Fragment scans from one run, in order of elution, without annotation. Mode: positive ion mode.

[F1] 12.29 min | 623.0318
strong (>30%): 331.951 455.194 540.002 558.010 619.372 623.033
medium (5-30%): 137.061 180.974 229.917 239.076 261.158 305.100 394.058 413.977 415.969 416.957 437.000 475.995 477.995 511.264 535.320 567.331 573.350 602.567 619.527 620.372 620.548 621.382

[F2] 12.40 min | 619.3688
strong (>30%): 540.007 558.013 573.373 619.364
medium (5-30%): 95.085 101.991 147.114 204.973 205.178 216.931 228.920 244.930 284.817 292.925 333.956 338.238 351.956 352.949 363.172 371.979 375.962 391.962 413.984 455.999 464.347 494.001 540.103 567.324

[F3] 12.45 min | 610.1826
strong (>30%): 221.086 239.093 281.049 285.010 287.008 299.060 355.067 356.069
medium (5-30%): 167.060 209.028 222.085 225.040 227.086 267.002 268.977 271.103 282.059 286.009 300.063 301.059 301.085 344.983 357.065 373.076 415.036 418.987 421.009 607.516

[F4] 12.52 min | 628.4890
strong (>30%): 560.500 561.500
medium (5-30%): 90.975 109.105 115.966 179.901 255.151 260.970 264.261 265.203 268.137 326.239 347.221 397.175 431.289 437.213 453.819 454.777 468.357 497.327 530.534 560.835 562.509 564.405 585.404 585.538 625.312 626.297

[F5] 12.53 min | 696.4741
strong (>30%): 560.502 561.507
medium (5-30%): 121.027 192.113 207.125 261.146 261.207 290.210 310.278 311.291 314.216 358.359 369.347 389.256 409.329 416.312 425.345 437.221 515.348 541.381 560.369 560.595 561.465 564.603 599.525 630.099 679.004 694.629

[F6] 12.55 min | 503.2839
strong (>30%): 503.282
medium (5-30%): 111.038 150.136 183.058 191.029 212.240 264.268 267.204 277.101 283.266 295.158 300.975 339.091 341.191 367.332 369.106 383.278 390.307 399.243 415.303 455.158 457.273 500.448 500.480 500.519 501.293 501.328 501.511

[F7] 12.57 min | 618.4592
strong (>30%): 560.502
medium (5-30%): 168.108 206.150 206.979 287.946 291.943 335.342 346.259 349.962 351.949 355.144 369.209 409.896 415.988 455.988 457.974 475.999 477.991 490.311 540.013 558.027 558.375 560.599 561.511 562.503 574.517 615.585 616.597

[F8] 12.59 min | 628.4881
strong (>30%): 560.500 561.505
medium (5-30%): 87.046 165.016 340.354 562.504
weak (<5%): 116.075 140.971 158.970 169.130 173.014 195.122 264.257 316.308 318.883 329.044 329.189 338.347 401.802 404.972 446.144 475.277 562.412 562.945 563.501 564.479 625.363 626.300

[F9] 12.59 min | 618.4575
strong (>30%): 540.008 560.499 561.501 615.565
medium (5-30%): 82.946 130.162 183.061 198.992 248.978 304.183 317.256 351.972 360.309 413.985 445.266 457.997 477.993 495.983 497.937 509.528 540.999 553.056 556.319 560.109 562.510 573.343 603.011 616.356

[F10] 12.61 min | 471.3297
strong (>30%): 471.328
medium (5-30%): 55.968 125.127 140.118 184.891 196.178 207.096 228.244 235.209 277.123 290.982 348.021 383.114 387.238 401.197 403.254 425.381 426.291 469.376

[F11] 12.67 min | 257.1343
strong (>30%): 146.058 175.063 188.070
medium (5-30%): 47.053 68.057 104.047 105.028 117.054 130.063 132.046 133.051 147.068 159.078 174.054 175.005 176.071 177.218 186.055 187.057 189.089 200.109 214.085 215.122 255.138
weak (<5%): 183.936

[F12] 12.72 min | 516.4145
strong (>30%): 82.074 89.005 95.083 115.022 144.022 215.174 218.194 262.065 264.263 269.134 281.138 284.263 312.297 329.210 347.198 350.960 385.378 387.046 409.791 423.280 441.984 449.188 455.169 469.315 470.309 471.290
medium (5-30%): 282.296 411.265

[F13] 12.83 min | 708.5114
strong (>30%): 495.264 551.327 552.332 607.389 608.401 663.448 664.459
medium (5-30%): 115.077 159.939 172.080 212.231 286.134 296.173 435.282 439.203 440.200 477.434 496.165 496.267 497.987 552.519 553.332 609.401 637.033 639.494 640.495 645.538 665.459

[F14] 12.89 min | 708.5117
strong (>30%): 495.266 551.329 552.333 607.393 608.395 663.454
medium (5-30%): 157.126 189.901 316.096 439.202 496.270 497.272 551.404 553.331 554.327 607.478 609.394 611.648 617.428 664.457 665.458 705.433 705.508 706.448
weak (<5%): 188.103 367.946 516.503 705.698

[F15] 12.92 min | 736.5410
strong (>30%): 80.965 87.047 184.074 207.099 269.248 390.240 478.329 486.449 495.275 497.321 533.316 551.336 552.336 593.016 607.390 609.405 610.380 647.409 648.411 663.428 667.301 670.603 670.735 671.539 671.611 726.148 733.548 734.604

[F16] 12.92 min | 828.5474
strong (>30%): 165.114 166.097 685.437
medium (5-30%): 95.979 124.084 125.104 148.085 164.141 166.922 167.099 168.097 477.316 551.052 551.444 575.489 607.383 663.440 663.532 686.423 688.425 701.432 702.417 743.412 825.522 825.579

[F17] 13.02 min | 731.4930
strong (>30%): 686.440 687.442
medium (5-30%): 184.071 670.609 687.903 688.445
weak (<5%): 86.093 101.059 133.088 184.095 185.078 263.238 271.261 309.225 322.965 496.258 540.059 557.399 575.843 592.054 608.393 647.456 663.465 687.607 691.942 697.495 704.430 728.964

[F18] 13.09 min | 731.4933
strong (>30%): 686.435 687.442
medium (5-30%): 90.980 99.080 133.081 157.125 160.047 184.073 185.078 263.057 275.180 301.005 314.990 320.863 357.988 362.849 369.357 376.323 393.040 496.270 596.064 620.532 632.628 664.504 685.426 688.443 690.440
weak (<5%): 124.084

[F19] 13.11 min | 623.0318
strong (>30%): 264.269 265.270 274.934 540.006 623.036
medium (5-30%): 80.947 97.100 101.075 222.977 247.941 265.943 269.248 282.279 287.938 351.956 373.172 423.264 437.241 476.982 477.988 537.386 541.007 557.933 559.024 580.804 604.588 619.583 621.370

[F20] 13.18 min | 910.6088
strong (>30%): 124.086 247.167
medium (5-30%): 125.088 242.284 248.168
weak (<5%): 206.142 243.290 247.225 251.160 281.125 283.020 420.883 577.527 663.476 664.451 686.425 907.531

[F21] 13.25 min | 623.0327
strong (>30%): 331.957 477.986 540.006 558.013 623.033
medium (5-30%): 86.964 131.953 140.009 140.957 206.975 210.823 229.914 245.835 246.931 250.933 290.929 313.958 351.955 393.971 413.981 415.974 455.989 464.218 475.994 478.969 541.033 553.327 568.292

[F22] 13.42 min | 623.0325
strong (>30%): 540.004 558.014 623.030
medium (5-30%): 204.970 269.938 290.924 331.955 351.962 352.946 371.965 393.971 413.976 455.989 456.986 475.994 477.986 478.987 540.097 541.013
weak (<5%): 85.034 123.995 282.888 309.951 311.949 353.958 374.079 457.982 482.128

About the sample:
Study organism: Homo sapiens
MS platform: maXis
Preparation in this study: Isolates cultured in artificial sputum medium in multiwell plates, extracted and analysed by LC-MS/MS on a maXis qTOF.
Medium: artificial sputum medium
Material: culture
Study: CF Strains ASM Media
Repository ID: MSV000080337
